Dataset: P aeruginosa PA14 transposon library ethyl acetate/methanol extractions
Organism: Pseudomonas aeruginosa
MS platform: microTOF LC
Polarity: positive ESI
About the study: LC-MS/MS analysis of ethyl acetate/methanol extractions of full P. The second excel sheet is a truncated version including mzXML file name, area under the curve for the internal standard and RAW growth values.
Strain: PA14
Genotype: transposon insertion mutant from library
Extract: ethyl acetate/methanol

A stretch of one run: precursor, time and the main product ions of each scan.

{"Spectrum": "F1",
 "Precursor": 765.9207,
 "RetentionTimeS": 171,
 "mz": [127.0893,155.0817,183.1505,217.1349,229.1565,230.1556,233.1297,261.1293,302.1462,337.2245,365.2112,376.2259,530.2947,531.2900],
 "int": [0.065,0.165,0.059,0.048,1.000,0.137,0.048,0.071,0.087,0.077,0.059,0.071,0.108,0.049]}

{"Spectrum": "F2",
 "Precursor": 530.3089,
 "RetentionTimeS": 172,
 "mz": [70.0682,120.0832,127.0884,155.0834,183.1518,217.1357,229.1573,230.1594,274.1592,284.1456,302.1502,376.2260],
 "int": [0.029,0.027,0.228,0.244,0.033,0.031,1.000,0.126,0.023,0.039,0.041,0.020]}

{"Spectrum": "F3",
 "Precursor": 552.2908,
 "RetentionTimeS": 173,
 "mz": [147.0737,177.0926,205.1303,213.0848,217.1328,229.1542,235.1364,296.2259,324.1391,326.2197,342.1480,423.7354,439.1924,440.1966],
 "int": [0.159,0.116,0.120,0.196,0.126,0.665,0.146,0.123,0.196,0.130,0.146,0.133,1.000,0.193]}

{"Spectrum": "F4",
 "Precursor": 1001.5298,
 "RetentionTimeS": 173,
 "mz": [120.0810,155.0815,183.1506,230.1135,231.1116,233.1285,233.1994,240.1739,337.2246,365.2183,366.2260,594.3222,595.3299,1001.5248],
 "int": [0.161,0.319,0.231,0.336,0.148,0.226,0.139,0.139,1.000,0.465,0.171,0.328,0.178,0.216]}

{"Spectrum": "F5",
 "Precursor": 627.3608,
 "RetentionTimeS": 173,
 "mz": [155.0828,164.0817,229.1586,230.1658,245.1272,252.1420,253.1275,263.1299,286.1798,330.1458,342.1832,365.2202,383.2298,539.1971],
 "int": [0.304,0.213,0.361,0.182,0.262,0.167,0.152,0.198,0.297,0.179,0.350,0.171,1.000,0.160]}

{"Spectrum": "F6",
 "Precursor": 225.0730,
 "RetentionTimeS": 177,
 "mz": [121.0867,130.0421,152.0526,155.0166,171.0537,178.0262,179.0606,180.0659,181.0754,182.0889,196.0887,198.0801,207.0607,208.0254],
 "int": [0.072,0.067,0.122,0.086,0.067,0.064,1.000,0.075,0.158,0.061,0.069,0.097,0.658,0.086]}

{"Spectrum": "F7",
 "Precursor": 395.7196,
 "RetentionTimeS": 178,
 "mz": [70.0663,98.0973,120.0830,136.0766,155.0823,217.1349,218.1391,229.1548,245.1302,246.1318,261.1298,262.1263,302.1585,318.1434],
 "int": [0.395,0.140,0.228,0.583,0.300,1.000,0.273,0.174,0.253,0.104,0.348,0.104,0.203,0.183]}

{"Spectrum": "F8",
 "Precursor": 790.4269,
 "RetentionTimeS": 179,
 "mz": [136.0803,155.0835,217.1384,229.1563,233.1314,245.1311,252.1312,261.1282,286.1786,337.2232,383.2328,384.2295,408.1979,530.2984],
 "int": [0.089,0.119,0.097,0.619,0.229,0.084,0.082,0.269,0.290,0.109,1.000,0.187,0.095,0.161]}

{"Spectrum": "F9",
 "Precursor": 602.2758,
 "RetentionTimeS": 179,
 "mz": [70.0655,199.1132,215.0975,217.1333,218.1416,245.1371,246.1373,264.1547,312.1399,340.1324,349.1279,360.1957,439.1999,488.2275],
 "int": [0.089,0.137,0.077,1.000,0.250,0.363,0.122,0.119,0.082,0.184,0.080,0.356,0.093,0.080]}

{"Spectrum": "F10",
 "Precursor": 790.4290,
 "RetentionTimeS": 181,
 "mz": [136.0771,155.0840,229.1558,233.1295,245.1299,261.1236,270.1475,286.1776,337.2249,383.2298,384.2300,390.1816,530.3022,790.4186],
 "int": [0.080,0.126,0.420,0.108,0.120,0.148,0.045,0.270,0.060,1.000,0.128,0.072,0.121,0.218]}

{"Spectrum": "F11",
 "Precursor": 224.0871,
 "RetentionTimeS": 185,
 "mz": [120.0510,130.0323,152.0471,153.0513,169.0755,171.0491,174.9862,179.0619,180.0647,181.0831,197.0753,207.0558,208.0644,224.0846],
 "int": [0.052,0.051,0.115,0.048,0.042,0.051,0.039,1.000,0.405,0.070,0.089,0.678,0.122,0.106]}

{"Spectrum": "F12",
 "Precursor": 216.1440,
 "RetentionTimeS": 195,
 "mz": [154.0653,159.0692,159.8951,172.0824,184.0808,184.9466],
 "int": [0.088,1.000,0.051,0.167,0.051,0.071]}
